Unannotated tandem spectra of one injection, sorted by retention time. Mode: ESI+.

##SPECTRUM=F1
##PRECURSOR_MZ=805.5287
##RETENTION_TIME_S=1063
        mass/charge  Relative intensity
=======================================
           146.9823                 175
           184.0743                 170
           625.5174                 310
           749.5085                 465
           805.5283               10000

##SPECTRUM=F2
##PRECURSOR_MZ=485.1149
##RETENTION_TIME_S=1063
        mass/charge  Relative intensity
=======================================
           485.1129               10000

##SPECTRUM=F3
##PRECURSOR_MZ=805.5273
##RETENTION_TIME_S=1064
        mass/charge  Relative intensity
=======================================
            86.0965                 124
           146.9817                 193
           184.0739                 135
           625.5151                 275
           749.5070                 339
           805.5277               10000

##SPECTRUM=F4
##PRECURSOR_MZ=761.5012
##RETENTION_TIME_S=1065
        mass/charge  Relative intensity
=======================================
            86.0963                1179
           124.9997                1226
           184.0734               10000
           185.0771                 685
           761.5012                6162

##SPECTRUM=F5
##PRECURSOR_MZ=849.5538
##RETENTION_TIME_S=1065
        mass/charge  Relative intensity
=======================================
           782.5680                 144
           849.5534               10000

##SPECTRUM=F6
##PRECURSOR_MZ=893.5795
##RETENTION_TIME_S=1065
        mass/charge  Relative intensity
=======================================
           893.5805               10000

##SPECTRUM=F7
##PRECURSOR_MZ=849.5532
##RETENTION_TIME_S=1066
        mass/charge  Relative intensity
=======================================
           782.5634                 187
           849.5529               10000

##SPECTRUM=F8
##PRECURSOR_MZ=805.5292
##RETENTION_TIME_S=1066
        mass/charge  Relative intensity
=======================================
            86.0966                 282
           146.9818                 262
           184.0740                 162
           625.5164                 399
           749.5089                 627
           805.5276               10000

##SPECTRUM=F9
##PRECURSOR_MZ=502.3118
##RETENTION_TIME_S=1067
        mass/charge  Relative intensity
=======================================
           502.3115               10000

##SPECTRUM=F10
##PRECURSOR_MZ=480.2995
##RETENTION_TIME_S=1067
        mass/charge  Relative intensity
=======================================
           480.2988               10000

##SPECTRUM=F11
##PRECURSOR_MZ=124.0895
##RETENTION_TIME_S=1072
        mass/charge  Relative intensity
=======================================
            83.0598                 499
           122.0967                2059
           124.0868               10000

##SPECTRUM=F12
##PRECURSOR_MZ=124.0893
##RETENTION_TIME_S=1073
        mass/charge  Relative intensity
=======================================
            83.0600                 399
           122.0958                1560
           124.0865               10000

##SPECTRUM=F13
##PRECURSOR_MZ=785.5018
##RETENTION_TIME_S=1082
        mass/charge  Relative intensity
=======================================
            86.0962                1442
           125.0001                1081
           184.0735               10000
           185.0770                 435
           785.5024                2407

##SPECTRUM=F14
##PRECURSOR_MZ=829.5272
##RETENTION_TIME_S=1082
        mass/charge  Relative intensity
=======================================
           829.5267               10000

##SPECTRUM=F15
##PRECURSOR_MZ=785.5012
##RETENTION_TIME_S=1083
        mass/charge  Relative intensity
=======================================
            86.0962                1135
           125.0000                1077
           184.0735               10000
           185.0768                 455
           785.5008                3545

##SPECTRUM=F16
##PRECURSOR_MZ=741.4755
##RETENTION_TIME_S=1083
        mass/charge  Relative intensity
=======================================
           741.4740               10000

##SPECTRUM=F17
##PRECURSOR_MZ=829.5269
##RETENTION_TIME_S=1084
        mass/charge  Relative intensity
=======================================
           829.5271               10000

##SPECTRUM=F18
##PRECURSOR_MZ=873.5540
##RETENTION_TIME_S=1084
        mass/charge  Relative intensity
=======================================
           808.5850                 226
           873.5529               10000

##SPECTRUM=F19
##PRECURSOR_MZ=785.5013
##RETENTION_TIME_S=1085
        mass/charge  Relative intensity
=======================================
            86.0963                1437
           125.0000                1095
           184.0735               10000
           185.0770                 511
           785.5017                5542

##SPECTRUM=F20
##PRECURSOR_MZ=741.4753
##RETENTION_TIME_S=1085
        mass/charge  Relative intensity
=======================================
           741.4750               10000

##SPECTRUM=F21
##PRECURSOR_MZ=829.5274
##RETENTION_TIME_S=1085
        mass/charge  Relative intensity
=======================================
           829.5275               10000

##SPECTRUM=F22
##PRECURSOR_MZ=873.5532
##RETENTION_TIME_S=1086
        mass/charge  Relative intensity
=======================================
           808.5807                 256
           873.5540               10000

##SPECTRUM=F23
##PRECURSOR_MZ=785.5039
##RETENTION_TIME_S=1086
        mass/charge  Relative intensity
=======================================
            86.0962                1247
           124.9999                1092
           184.0735               10000
           185.0768                 484
           785.5015                3413

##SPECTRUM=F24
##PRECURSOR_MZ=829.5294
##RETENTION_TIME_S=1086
        mass/charge  Relative intensity
=======================================
           829.5281               10000

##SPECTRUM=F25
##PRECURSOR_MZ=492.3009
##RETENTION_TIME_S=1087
        mass/charge  Relative intensity
=======================================
           492.2978               10000
           492.8005                4336

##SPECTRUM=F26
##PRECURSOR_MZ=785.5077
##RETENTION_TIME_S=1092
        mass/charge  Relative intensity
=======================================
            86.0966                1285
           125.0003                1095
           184.0741               10000
           185.0775                 509
           785.5024                2690

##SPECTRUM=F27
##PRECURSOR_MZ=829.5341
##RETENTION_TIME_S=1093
        mass/charge  Relative intensity
=======================================
           829.5299               10000

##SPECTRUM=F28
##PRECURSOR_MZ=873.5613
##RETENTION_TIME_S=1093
        mass/charge  Relative intensity
=======================================
           808.5840                 527
           873.5565               10000

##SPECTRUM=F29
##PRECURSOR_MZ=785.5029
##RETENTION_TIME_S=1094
        mass/charge  Relative intensity
=======================================
            86.0963                1383
           125.0002                1365
           184.0740               10000
           185.0771                 584
           785.5038                3040

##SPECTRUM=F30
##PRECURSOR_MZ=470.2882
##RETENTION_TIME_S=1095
        mass/charge  Relative intensity
=======================================
           469.3152                6323
           470.2862               10000
           470.3177                1382
           470.7877                5439

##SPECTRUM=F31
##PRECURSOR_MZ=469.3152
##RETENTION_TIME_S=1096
        mass/charge  Relative intensity
=======================================
           467.2903                1247
           467.7923                 736
           469.3153               10000

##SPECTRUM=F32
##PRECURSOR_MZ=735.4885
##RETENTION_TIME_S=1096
        mass/charge  Relative intensity
=======================================
            86.0962                 471
           125.0007                 570
           184.0738                4023
           305.2486                1555
           735.4875               10000

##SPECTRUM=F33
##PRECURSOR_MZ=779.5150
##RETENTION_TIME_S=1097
        mass/charge  Relative intensity
=======================================
            86.0969                 385
           146.9831                 421
           305.2495                 927
           599.5026                 592
           723.4966                 871
           779.5144               10000

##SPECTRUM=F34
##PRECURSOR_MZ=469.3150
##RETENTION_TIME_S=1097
        mass/charge  Relative intensity
=======================================
           467.2912                2551
           467.7940                1880
           469.3155               10000

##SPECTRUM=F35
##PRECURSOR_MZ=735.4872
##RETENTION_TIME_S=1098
        mass/charge  Relative intensity
=======================================
            86.0966                 404
           184.0738                1880
           305.2479                 452
           735.4877               10000

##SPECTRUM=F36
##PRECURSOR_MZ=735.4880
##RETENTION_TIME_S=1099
        mass/charge  Relative intensity
=======================================
           124.9999                 341
           184.0741                2128
           305.2506                 326
           735.4883               10000

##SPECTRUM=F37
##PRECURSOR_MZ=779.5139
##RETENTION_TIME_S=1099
        mass/charge  Relative intensity
=======================================
            86.0964                 422
           146.9827                 412
           305.2491                 329
           599.5018                 327
           723.4962                 818
           779.5131               10000

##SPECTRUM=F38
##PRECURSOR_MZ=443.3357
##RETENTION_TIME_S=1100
        mass/charge  Relative intensity
=======================================
           443.3355               10000

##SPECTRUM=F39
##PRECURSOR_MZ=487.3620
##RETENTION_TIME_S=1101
        mass/charge  Relative intensity
=======================================
           487.3611               10000

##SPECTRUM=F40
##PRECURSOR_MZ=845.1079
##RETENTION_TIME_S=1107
        mass/charge  Relative intensity
=======================================
           845.1083               10000

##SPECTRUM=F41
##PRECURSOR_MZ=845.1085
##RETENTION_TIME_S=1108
        mass/charge  Relative intensity
=======================================
           386.2677                 236
           845.1078               10000

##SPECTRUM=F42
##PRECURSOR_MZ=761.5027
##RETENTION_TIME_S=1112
        mass/charge  Relative intensity
=======================================
            86.0964                1414
           124.9999                1398
           184.0735               10000
           185.0765                 645
           761.5016                2332

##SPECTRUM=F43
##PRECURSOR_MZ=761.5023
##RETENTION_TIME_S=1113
        mass/charge  Relative intensity
=======================================
            86.0961                1307
           124.9998                1196
           184.0736               10000
           185.0767                 546
           761.5012                3906

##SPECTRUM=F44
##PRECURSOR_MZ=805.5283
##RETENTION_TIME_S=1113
        mass/charge  Relative intensity
=======================================
            71.0724                 143
            86.0963                 287
           146.9822                 365
           625.5167                 399
           749.5096                 592
           750.5132                 186
           805.5281               10000

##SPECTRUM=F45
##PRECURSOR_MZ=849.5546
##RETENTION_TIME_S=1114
        mass/charge  Relative intensity
=======================================
           782.5691                 236
           783.5698                 165
           849.5541               10000

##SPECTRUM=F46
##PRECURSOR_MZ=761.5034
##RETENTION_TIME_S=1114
        mass/charge  Relative intensity
=======================================
            86.0964                1296
           125.0004                1082
           184.0739               10000
           185.0771                 659
           761.5027                5405

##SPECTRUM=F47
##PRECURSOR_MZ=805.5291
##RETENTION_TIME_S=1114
        mass/charge  Relative intensity
=======================================
            86.0967                 226
           146.9824                 230
           625.5168                 306
           749.5112                 513
           805.5286               10000

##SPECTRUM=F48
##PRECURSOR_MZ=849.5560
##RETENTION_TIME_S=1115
        mass/charge  Relative intensity
=======================================
           782.5674                 238
           849.5547               10000

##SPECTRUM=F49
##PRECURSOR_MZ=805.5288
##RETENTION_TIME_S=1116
        mass/charge  Relative intensity
=======================================
            86.0962                 341
           146.9817                 229
           625.5185                 315
           749.5103                 558
           805.5284               10000

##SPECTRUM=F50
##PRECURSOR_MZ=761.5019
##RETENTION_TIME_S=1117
        mass/charge  Relative intensity
=======================================
            86.0961                1471
           124.9999                1337
           184.0737               10000
           185.0768                 670
           761.5023                3582

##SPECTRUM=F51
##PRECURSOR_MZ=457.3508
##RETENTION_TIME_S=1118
        mass/charge  Relative intensity
=======================================
           457.3507               10000

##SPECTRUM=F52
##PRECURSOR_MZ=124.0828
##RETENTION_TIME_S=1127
        mass/charge  Relative intensity
=======================================
            83.0603                 487
           122.0964                1844
           124.0867               10000

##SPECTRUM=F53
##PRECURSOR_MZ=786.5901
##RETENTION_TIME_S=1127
        mass/charge  Relative intensity
=======================================
            86.0963                1455
           124.9998                1174
           184.0735               10000
           185.0769                 580
           786.5999                 569

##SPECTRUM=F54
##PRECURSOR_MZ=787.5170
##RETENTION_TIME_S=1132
        mass/charge  Relative intensity
=======================================
            86.0962                1392
           124.9997                1190
           184.0733               10000
           185.0765                 576
           787.5172                9595

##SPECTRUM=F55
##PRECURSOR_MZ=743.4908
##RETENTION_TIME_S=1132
        mass/charge  Relative intensity
=======================================
           743.4904               10000

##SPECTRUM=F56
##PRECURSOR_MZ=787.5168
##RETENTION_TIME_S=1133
        mass/charge  Relative intensity
=======================================
            86.0963                 551
           124.9997                 482
           184.0736                4507
           185.0770                 285
           787.5173               10000

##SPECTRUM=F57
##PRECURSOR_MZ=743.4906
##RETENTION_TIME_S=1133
        mass/charge  Relative intensity
=======================================
           463.2525                  51
           743.4910               10000

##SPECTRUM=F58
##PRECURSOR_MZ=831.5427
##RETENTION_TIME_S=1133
        mass/charge  Relative intensity
=======================================
           551.3022                  82
           623.3241                  57
           831.5427               10000

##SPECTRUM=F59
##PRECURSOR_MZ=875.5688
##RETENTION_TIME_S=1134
        mass/charge  Relative intensity
=======================================
           595.3287                 117
           667.3505                  51
           875.5698               10000

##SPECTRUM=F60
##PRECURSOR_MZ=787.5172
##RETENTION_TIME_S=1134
        mass/charge  Relative intensity
=======================================
            86.0963                 275
           124.9998                 258
           184.0737                2047
           185.0767                 120
           787.5167               10000

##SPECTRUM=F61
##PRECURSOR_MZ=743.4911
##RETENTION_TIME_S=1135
        mass/charge  Relative intensity
=======================================
           463.2511                  58
           743.4907               10000

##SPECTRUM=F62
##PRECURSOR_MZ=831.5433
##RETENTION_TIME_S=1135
        mass/charge  Relative intensity
=======================================
           551.3027                  95
           831.5432               10000

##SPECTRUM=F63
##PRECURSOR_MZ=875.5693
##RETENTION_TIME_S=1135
        mass/charge  Relative intensity
=======================================
           595.3300                 107
           667.3489                  59
           875.5696               10000

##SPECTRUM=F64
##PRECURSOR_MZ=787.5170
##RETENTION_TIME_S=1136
        mass/charge  Relative intensity
=======================================
            86.0962                 243
           124.9999                 215
           184.0738                1892
           185.0767                 109
           787.5167               10000

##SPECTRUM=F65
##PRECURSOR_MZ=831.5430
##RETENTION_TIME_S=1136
        mass/charge  Relative intensity
=======================================
           551.3034                  90
           831.5430               10000

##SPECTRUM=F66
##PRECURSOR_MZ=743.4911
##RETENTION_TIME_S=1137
        mass/charge  Relative intensity
=======================================
           463.2494                  51
           743.4906               10000

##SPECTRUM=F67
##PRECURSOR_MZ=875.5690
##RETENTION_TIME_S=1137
        mass/charge  Relative intensity
=======================================
           595.3304                 107
           875.5695               10000

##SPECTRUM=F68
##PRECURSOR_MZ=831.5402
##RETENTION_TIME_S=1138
        mass/charge  Relative intensity
=======================================
           551.3030                  79
           623.3224                  57
           831.5436               10000

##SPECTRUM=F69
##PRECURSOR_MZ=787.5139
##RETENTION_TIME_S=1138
        mass/charge  Relative intensity
=======================================
            86.0961                 469
           124.9998                 411
           184.0734                3328
           185.0769                 230
           787.5172               10000

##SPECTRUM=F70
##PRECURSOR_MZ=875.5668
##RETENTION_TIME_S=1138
        mass/charge  Relative intensity
=======================================
           595.3306                 127
           808.5814                  71
           875.5689               10000

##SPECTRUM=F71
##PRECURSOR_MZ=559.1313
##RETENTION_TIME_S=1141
        mass/charge  Relative intensity
=======================================
           307.2630                  81
           493.3048                  81
           559.1312               10000

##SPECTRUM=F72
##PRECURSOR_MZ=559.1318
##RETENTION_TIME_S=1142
        mass/charge  Relative intensity
=======================================
           559.1315               10000
           559.3452                1193

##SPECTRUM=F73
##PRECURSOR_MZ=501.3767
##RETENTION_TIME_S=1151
        mass/charge  Relative intensity
=======================================
           226.9516                 461
           501.3750               10000

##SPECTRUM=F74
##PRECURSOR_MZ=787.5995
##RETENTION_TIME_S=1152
        mass/charge  Relative intensity
=======================================
            86.0962                1385
           124.9997                1237
           184.0733               10000
           185.0768                 630

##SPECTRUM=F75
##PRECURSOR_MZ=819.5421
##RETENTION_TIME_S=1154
        mass/charge  Relative intensity
=======================================
           184.0740                 497
           817.5184                 502
           819.5413               10000

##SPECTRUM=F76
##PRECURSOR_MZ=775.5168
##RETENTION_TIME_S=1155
        mass/charge  Relative intensity
=======================================
           773.4902                 439
           775.5154               10000

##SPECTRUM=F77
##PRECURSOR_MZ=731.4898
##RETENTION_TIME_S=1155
        mass/charge  Relative intensity
=======================================
            86.0958                 413
           184.0731                1462
           731.4908               10000

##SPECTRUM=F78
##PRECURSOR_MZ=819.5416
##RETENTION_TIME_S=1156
        mass/charge  Relative intensity
=======================================
           184.0714                 400
           819.5419               10000

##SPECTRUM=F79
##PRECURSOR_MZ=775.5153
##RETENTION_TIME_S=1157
        mass/charge  Relative intensity
=======================================
           773.4915                 499
           775.5164               10000

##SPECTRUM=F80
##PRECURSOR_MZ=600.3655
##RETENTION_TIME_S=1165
        mass/charge  Relative intensity
=======================================
           301.2112                 543
           600.3655               10000

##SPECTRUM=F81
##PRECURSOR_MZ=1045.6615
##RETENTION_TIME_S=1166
        mass/charge  Relative intensity
=======================================
           765.4215                 304
          1045.6617               10000

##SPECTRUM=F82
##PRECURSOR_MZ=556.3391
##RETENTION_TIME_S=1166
        mass/charge  Relative intensity
=======================================
           301.2120                1521
           556.3390               10000

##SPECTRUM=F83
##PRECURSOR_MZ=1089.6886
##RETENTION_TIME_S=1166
        mass/charge  Relative intensity
=======================================
           901.5851                 492
          1089.6881               10000

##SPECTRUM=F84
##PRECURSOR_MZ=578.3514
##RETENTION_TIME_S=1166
        mass/charge  Relative intensity
=======================================
           301.2122                1037
           578.3525               10000

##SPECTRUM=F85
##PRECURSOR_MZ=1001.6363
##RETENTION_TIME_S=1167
        mass/charge  Relative intensity
=======================================
           999.6165                 271
          1001.6356               10000

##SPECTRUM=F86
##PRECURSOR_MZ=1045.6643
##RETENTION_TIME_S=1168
        mass/charge  Relative intensity
=======================================
          1045.6625               10000

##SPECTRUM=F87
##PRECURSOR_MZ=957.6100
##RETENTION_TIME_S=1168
        mass/charge  Relative intensity
=======================================
           957.6100               10000

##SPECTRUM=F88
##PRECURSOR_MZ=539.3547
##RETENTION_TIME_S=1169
        mass/charge  Relative intensity
=======================================
           275.1093                 570
           537.3323                 359
           539.3541               10000

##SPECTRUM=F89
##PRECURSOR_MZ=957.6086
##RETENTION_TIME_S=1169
        mass/charge  Relative intensity
=======================================
           955.5923                 264
           957.6107               10000

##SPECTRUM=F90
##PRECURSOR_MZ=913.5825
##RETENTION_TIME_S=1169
        mass/charge  Relative intensity
=======================================
           911.5642                 305
           913.5836               10000

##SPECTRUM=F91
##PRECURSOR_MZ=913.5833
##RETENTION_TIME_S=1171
        mass/charge  Relative intensity
=======================================
           911.5750                 286
           913.5837               10000

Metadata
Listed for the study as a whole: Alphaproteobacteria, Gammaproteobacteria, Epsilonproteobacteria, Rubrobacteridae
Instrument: maXis
Study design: Sixty difficult-to-grow marine and terrestrial bacterial strains from four phyla were cultivated and their intracellular metabolomes profiled by LC-MS/MS. The aim was to compare metabolic potential across strains and phyla and pre-select promising producers of novel natural products. The design has one extract per strain and no treatment groups.
Sample: extract: acetone extract of biomass; method: C18 reversed phase, positive ESI, maXis QToF; material: bacterial cells
Project: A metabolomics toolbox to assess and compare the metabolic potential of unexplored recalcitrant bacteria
